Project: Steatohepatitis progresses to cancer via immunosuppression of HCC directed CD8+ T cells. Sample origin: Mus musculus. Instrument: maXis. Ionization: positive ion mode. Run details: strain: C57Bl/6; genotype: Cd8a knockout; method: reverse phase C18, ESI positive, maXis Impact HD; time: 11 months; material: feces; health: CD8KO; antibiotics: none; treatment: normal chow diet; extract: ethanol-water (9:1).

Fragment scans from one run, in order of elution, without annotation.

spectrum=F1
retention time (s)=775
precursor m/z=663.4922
#peak_mz, Abundance
203.026, 0.03
216.109, 0.04
264.263, 0.03
341.306, 0.03
345.236, 0.03
380.211, 0.03
421.275, 0.07
523.473, 0.09
524.476, 0.04
525.478, 0.03
576.460, 0.06
601.462, 0.03
659.534, 0.03
660.498, 0.09
660.563, 0.17
661.451, 0.09
661.561, 0.08
663.490, 1.00
$$$$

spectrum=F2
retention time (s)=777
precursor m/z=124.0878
#peak_mz, Abundance
83.060, 0.02
124.088, 1.00
$$$$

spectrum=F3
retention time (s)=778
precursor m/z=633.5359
#peak_mz, Abundance
166.138, 0.02
175.120, 0.02
184.085, 0.02
239.095, 0.02
264.268, 0.02
265.266, 0.02
334.258, 0.02
361.182, 0.02
380.315, 0.02
616.531, 0.03
618.624, 0.02
619.574, 0.02
630.477, 0.04
630.523, 0.04
630.617, 0.02
631.520, 0.07
631.562, 0.06
633.534, 1.00
$$$$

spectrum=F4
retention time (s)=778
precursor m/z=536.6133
#peak_mz, Abundance
142.938, 0.02
149.136, 0.02
168.138, 0.01
189.005, 0.02
254.285, 0.02
256.271, 0.03
282.313, 0.01
327.206, 0.01
431.345, 0.02
517.398, 0.02
519.304, 0.01
533.407, 0.02
533.482, 0.02
533.536, 0.02
534.369, 0.02
534.488, 0.02
534.562, 0.05
536.616, 1.00
$$$$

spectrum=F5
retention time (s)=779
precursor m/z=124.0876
#peak_mz, Abundance
108.126, 0.02
124.088, 1.00
$$$$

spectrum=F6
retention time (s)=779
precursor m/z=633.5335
#peak_mz, Abundance
97.065, 0.03
157.120, 0.03
230.158, 0.03
263.238, 0.03
271.229, 0.03
316.670, 0.03
355.365, 0.03
432.391, 0.03
467.305, 0.03
567.475, 0.03
594.483, 0.03
595.499, 0.03
617.558, 0.03
631.396, 0.04
631.511, 0.07
631.534, 0.08
631.609, 0.04
633.534, 1.00
$$$$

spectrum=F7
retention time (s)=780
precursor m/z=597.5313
#peak_mz, Abundance
101.075, 0.02
252.233, 0.02
252.276, 0.02
282.311, 0.02
310.726, 0.02
314.285, 0.02
315.206, 0.02
328.326, 0.03
332.300, 0.03
336.333, 0.02
339.296, 0.02
361.325, 0.03
505.181, 0.02
594.409, 0.02
594.515, 0.03
594.575, 0.02
595.502, 0.06
597.533, 1.00
$$$$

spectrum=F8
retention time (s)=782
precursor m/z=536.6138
#peak_mz, Abundance
175.044, 0.02
254.285, 0.05
268.311, 0.03
281.264, 0.02
282.310, 0.02
284.335, 0.03
285.299, 0.02
292.148, 0.02
348.718, 0.02
417.676, 0.02
492.558, 0.02
493.560, 0.02
517.523, 0.02
533.568, 0.02
534.396, 0.02
534.561, 0.10
534.668, 0.02
536.614, 1.00
$$$$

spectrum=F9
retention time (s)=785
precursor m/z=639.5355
#peak_mz, Abundance
82.097, 0.07
114.097, 0.07
119.085, 0.12
126.141, 0.07
207.035, 0.10
223.140, 0.07
314.314, 0.07
336.327, 0.10
353.347, 0.17
357.277, 0.08
616.906, 0.07
620.600, 0.07
623.505, 0.08
624.534, 0.07
636.536, 0.12
637.507, 0.27
637.569, 0.29
639.535, 1.00
$$$$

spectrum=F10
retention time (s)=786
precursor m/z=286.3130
#peak_mz, Abundance
111.110, 0.10
119.969, 0.14
205.888, 0.11
215.884, 0.11
228.897, 0.09
230.866, 0.12
235.891, 0.08
244.122, 0.09
253.901, 0.14
261.892, 0.21
263.887, 0.11
281.909, 0.07
284.306, 0.08
286.315, 1.00
$$$$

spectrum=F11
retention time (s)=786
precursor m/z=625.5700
#peak_mz, Abundance
86.095, 0.11
149.100, 0.06
209.011, 0.05
290.201, 0.06
319.225, 0.05
321.131, 0.05
324.329, 0.05
341.357, 0.31
342.358, 0.14
371.104, 0.07
387.342, 0.31
604.614, 0.09
606.474, 0.07
610.477, 0.06
622.947, 0.06
623.460, 0.11
623.550, 0.83
625.568, 1.00
$$$$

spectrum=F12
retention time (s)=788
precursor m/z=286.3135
#peak_mz, Abundance
83.865, 0.09
97.104, 0.12
116.970, 0.08
192.872, 0.08
211.892, 0.09
213.885, 0.08
220.867, 0.08
235.896, 0.12
238.881, 0.11
239.878, 0.08
240.886, 0.07
256.896, 0.11
259.103, 0.11
263.891, 0.10
268.304, 0.09
279.908, 0.08
281.911, 0.16
286.314, 1.00
$$$$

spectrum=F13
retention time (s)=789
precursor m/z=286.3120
#peak_mz, Abundance
85.101, 0.07
118.967, 0.11
121.082, 0.08
169.193, 0.07
189.067, 0.06
192.875, 0.05
208.846, 0.07
212.885, 0.08
217.880, 0.06
221.192, 0.07
226.110, 0.08
232.867, 0.07
233.904, 0.10
269.311, 0.06
279.899, 0.11
280.905, 0.13
281.897, 0.05
286.315, 1.00
$$$$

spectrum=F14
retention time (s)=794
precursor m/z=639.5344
#peak_mz, Abundance
119.062, 0.09
143.086, 0.07
145.105, 0.11
215.151, 0.07
310.316, 0.27
327.337, 0.48
328.346, 0.09
355.260, 0.12
356.300, 0.09
382.315, 0.14
399.343, 0.19
400.336, 0.11
636.436, 0.09
636.489, 0.10
636.551, 0.36
636.625, 0.13
637.572, 1.00
639.536, 0.78
$$$$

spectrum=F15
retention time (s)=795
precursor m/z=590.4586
#peak_mz, Abundance
167.077, 0.05
202.124, 0.13
203.127, 0.06
286.215, 0.19
310.314, 0.08
334.253, 0.07
352.249, 0.09
394.242, 0.06
428.311, 0.05
545.468, 0.06
546.396, 0.06
573.514, 0.10
574.432, 0.13
587.427, 0.10
587.505, 0.06
587.556, 0.08
588.560, 0.07
590.461, 1.00
$$$$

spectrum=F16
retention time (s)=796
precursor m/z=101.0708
#peak_mz, Abundance
100.076, 0.21
100.113, 0.06
101.073, 1.00
$$$$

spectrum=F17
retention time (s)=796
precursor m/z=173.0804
#peak_mz, Abundance
130.061, 0.18
173.079, 1.00
$$$$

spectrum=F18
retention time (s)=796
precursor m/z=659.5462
#peak_mz, Abundance
117.958, 0.04
123.115, 0.05
202.118, 0.05
243.115, 0.04
269.158, 0.04
307.958, 0.04
308.255, 0.05
326.265, 0.05
329.307, 0.04
355.257, 0.04
358.248, 0.10
365.314, 0.04
427.264, 0.04
496.447, 0.04
656.523, 0.10
657.535, 0.29
657.593, 0.05
659.551, 1.00
$$$$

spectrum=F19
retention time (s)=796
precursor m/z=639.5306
#peak_mz, Abundance
126.092, 0.05
175.115, 0.07
207.175, 0.05
260.260, 0.04
299.252, 0.04
310.313, 0.08
311.318, 0.05
327.264, 0.05
327.346, 0.04
355.265, 0.07
619.563, 0.06
619.626, 0.05
636.444, 0.07
636.509, 0.09
636.553, 0.09
637.442, 0.07
637.551, 0.31
639.532, 1.00
$$$$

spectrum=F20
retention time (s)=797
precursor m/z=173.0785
#peak_mz, Abundance
130.062, 0.29
131.043, 0.04
132.101, 0.05
151.940, 0.03
169.975, 0.06
173.080, 1.00
$$$$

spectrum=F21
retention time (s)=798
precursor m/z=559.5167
#peak_mz, Abundance
202.125, 0.02
242.063, 0.02
264.268, 0.15
265.274, 0.03
266.207, 0.03
282.282, 0.07
301.297, 0.02
308.292, 0.03
468.419, 0.03
512.461, 0.02
526.503, 0.03
538.514, 0.06
544.505, 0.17
556.487, 0.04
556.530, 0.17
557.490, 0.04
557.531, 0.12
559.515, 1.00
$$$$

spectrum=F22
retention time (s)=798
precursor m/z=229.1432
#peak_mz, Abundance
119.969, 0.05
184.894, 0.12
187.126, 0.12
204.988, 0.09
212.131, 0.08
214.108, 0.09
227.133, 0.04
229.145, 1.00
$$$$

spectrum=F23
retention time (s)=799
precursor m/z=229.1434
#peak_mz, Abundance
110.049, 0.08
117.058, 0.07
128.962, 0.10
159.969, 0.04
163.002, 0.05
164.969, 0.05
183.142, 0.08
186.988, 0.03
212.096, 0.06
229.142, 1.00
$$$$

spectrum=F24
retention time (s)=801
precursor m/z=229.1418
#peak_mz, Abundance
116.107, 0.10
119.977, 0.06
130.088, 0.10
130.972, 0.07
142.993, 0.08
146.978, 0.08
149.071, 0.05
163.968, 0.22
181.973, 0.08
184.097, 0.12
186.990, 0.05
190.100, 0.05
211.124, 0.09
213.166, 0.05
229.140, 1.00
$$$$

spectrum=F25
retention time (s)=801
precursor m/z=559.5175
#peak_mz, Abundance
117.955, 0.03
254.203, 0.03
256.262, 0.03
264.268, 0.10
310.309, 0.02
377.346, 0.02
468.423, 0.03
520.514, 0.03
521.991, 0.03
539.466, 0.03
544.508, 0.07
545.501, 0.03
548.411, 0.03
556.467, 0.03
556.531, 0.11
557.468, 0.04
557.539, 0.06
559.516, 1.00
$$$$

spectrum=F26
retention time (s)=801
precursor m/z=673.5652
#peak_mz, Abundance
132.105, 0.02
271.206, 0.01
301.303, 0.02
319.317, 0.02
369.886, 0.02
417.377, 0.02
564.465, 0.01
568.682, 0.02
577.649, 0.01
651.539, 0.02
669.840, 0.02
670.404, 0.02
670.493, 0.03
670.547, 0.03
670.613, 0.04
671.510, 0.04
671.588, 0.03
673.564, 1.00
$$$$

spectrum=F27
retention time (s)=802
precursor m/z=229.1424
#peak_mz, Abundance
76.076, 0.13
102.092, 0.15
119.974, 0.08
121.092, 0.15
124.083, 0.10
145.955, 0.13
146.950, 0.10
148.085, 0.24
149.096, 0.14
155.087, 0.19
165.963, 0.10
170.997, 0.07
181.976, 0.09
184.892, 0.15
211.129, 0.07
213.116, 0.09
229.143, 1.00
$$$$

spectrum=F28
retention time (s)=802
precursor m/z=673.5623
#peak_mz, Abundance
117.093, 0.01
149.012, 0.01
162.913, 0.01
254.148, 0.01
263.910, 0.01
351.219, 0.01
367.240, 0.01
380.251, 0.01
514.878, 0.01
635.496, 0.01
652.521, 0.01
670.434, 0.01
670.500, 0.02
670.586, 0.02
670.657, 0.02
671.522, 0.03
671.578, 0.03
673.562, 1.00
$$$$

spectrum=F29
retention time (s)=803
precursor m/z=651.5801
#peak_mz, Abundance
86.093, 0.11
147.119, 0.06
175.154, 0.07
194.131, 0.06
264.277, 0.10
324.333, 0.17
325.331, 0.10
341.355, 0.30
342.359, 0.10
413.350, 0.10
630.616, 0.14
635.515, 0.06
648.443, 0.08
648.506, 0.11
648.554, 0.10
649.460, 0.13
649.551, 0.67
651.581, 1.00
$$$$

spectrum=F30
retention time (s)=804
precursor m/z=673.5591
#peak_mz, Abundance
117.092, 0.01
118.087, 0.02
282.281, 0.01
305.874, 0.02
325.222, 0.02
337.209, 0.01
344.892, 0.01
394.761, 0.01
415.945, 0.01
495.169, 0.01
580.425, 0.01
669.934, 0.02
670.520, 0.02
670.598, 0.03
671.479, 0.02
671.544, 0.03
671.571, 0.03
673.563, 1.00
$$$$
